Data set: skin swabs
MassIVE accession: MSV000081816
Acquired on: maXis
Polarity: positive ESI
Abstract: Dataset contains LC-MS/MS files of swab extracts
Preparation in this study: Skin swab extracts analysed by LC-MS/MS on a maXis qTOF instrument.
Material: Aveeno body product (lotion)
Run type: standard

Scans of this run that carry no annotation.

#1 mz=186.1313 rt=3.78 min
m/z | Height
:--- | :---
186.1330 | 7260
182.1377 | 1627
181.1222 | 876
164.1152 | 2441
163.7942 | 282
163.1134 | 9999
157.0044 | 610
145.1054 | 8495
121.0649 | 423
103.0599 | 1909
99.0641 | 1346
97.0506 | 1048
93.0350 | 1017
89.0412 | 1518

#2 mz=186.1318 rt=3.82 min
m/z | Height
:--- | :---
186.1313 | 8647
182.1210 | 795
181.1216 | 649
180.1129 | 547
177.1319 | 538
164.1167 | 880
163.1150 | 9999
162.0139 | 675
146.1078 | 965
145.1047 | 1888
128.1042 | 666
127.0952 | 4829
108.0906 | 632
77.0006 | 889

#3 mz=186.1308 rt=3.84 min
m/z | Height
:--- | :---
186.1303 | 9999
181.1125 | 1329
181.0928 | 1250
163.9720 | 1329
163.1150 | 5649
151.0706 | 1236
145.1249 | 1835
145.1053 | 2380
127.0969 | 5756
114.9724 | 1197
101.0399 | 1688
100.0631 | 1263
99.0671 | 1210
89.0461 | 1277

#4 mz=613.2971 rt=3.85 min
m/z | Height
:--- | :---
594.3633 | 4834
593.3721 | 9999
576.3548 | 2285
432.3252 | 4077
431.3159 | 3515
395.2966 | 2917
311.1259 | 2143
309.1145 | 5063
273.0981 | 2162
271.2109 | 3708
252.1736 | 2883
147.0669 | 4235
146.0566 | 2074
129.0566 | 8207

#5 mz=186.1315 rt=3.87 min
m/z | Height
:--- | :---
186.1326 | 6264
181.1291 | 881
168.9598 | 602
167.0464 | 806
163.1149 | 9999
145.1059 | 4467
131.9340 | 491
128.9502 | 742
127.1008 | 640
117.9569 | 593
117.0745 | 806
99.0793 | 1094
99.0634 | 2187
96.9638 | 815

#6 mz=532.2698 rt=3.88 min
m/z | Height
:--- | :---
445.0544 | 1427
433.2515 | 1741
431.3151 | 7558
416.3154 | 1198
414.3099 | 2082
413.3177 | 1583
371.1429 | 1568
272.2133 | 1954
271.2332 | 1369
271.2070 | 1440
253.1939 | 6948
147.0661 | 5522
129.0550 | 9999
85.0298 | 5620

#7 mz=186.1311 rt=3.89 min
m/z | Height
:--- | :---
186.1299 | 9999
164.1198 | 1081
163.1152 | 8222
158.1115 | 846
146.1023 | 640
145.1039 | 4816
143.9637 | 1363
134.9639 | 677
127.0932 | 1665
125.0611 | 884
116.0559 | 790
101.0493 | 546
99.0632 | 818
89.0516 | 865

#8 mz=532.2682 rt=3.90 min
m/z | Height
:--- | :---
489.0118 | 3418
432.3233 | 3354
431.3170 | 9965
413.3071 | 3291
384.7455 | 2971
271.2006 | 3610
254.2038 | 4089
253.1947 | 6547
224.8852 | 3195
171.1157 | 3227
147.0649 | 9999
129.0555 | 4025
127.0438 | 4282
111.0454 | 3066

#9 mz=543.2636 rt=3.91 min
m/z | Height
:--- | :---
525.8455 | 3962
512.1539 | 3503
507.5151 | 3271
498.5010 | 4284
462.7404 | 5205
453.2277 | 3042
382.1838 | 9999
339.0275 | 6127
250.9994 | 5068
242.8282 | 4377
223.8890 | 4423
158.9103 | 3042
147.0639 | 3825
127.0389 | 3364

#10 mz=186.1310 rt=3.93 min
m/z | Height
:--- | :---
186.1307 | 9530
182.1310 | 1450
181.2107 | 1097
181.1276 | 1878
168.1280 | 1147
163.1118 | 3896
146.1194 | 1059
145.1063 | 9999
127.0974 | 3745
121.0930 | 1210
115.0875 | 1198
115.0622 | 1097
99.0629 | 1387
75.0292 | 1311

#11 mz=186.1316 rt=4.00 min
m/z | Height
:--- | :---
186.1307 | 7035
167.1365 | 483
164.1153 | 1159
163.1149 | 9999
146.1085 | 1719
145.1057 | 4094
130.1255 | 592
128.0965 | 438
127.0953 | 592
107.0540 | 567
103.0581 | 992
99.0637 | 464
97.0478 | 515
77.0036 | 483

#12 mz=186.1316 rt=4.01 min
m/z | Height
:--- | :---
186.1312 | 9999
181.1235 | 1338
164.1120 | 994
163.1177 | 1988
146.1078 | 1587
145.1055 | 3862
127.0947 | 4589
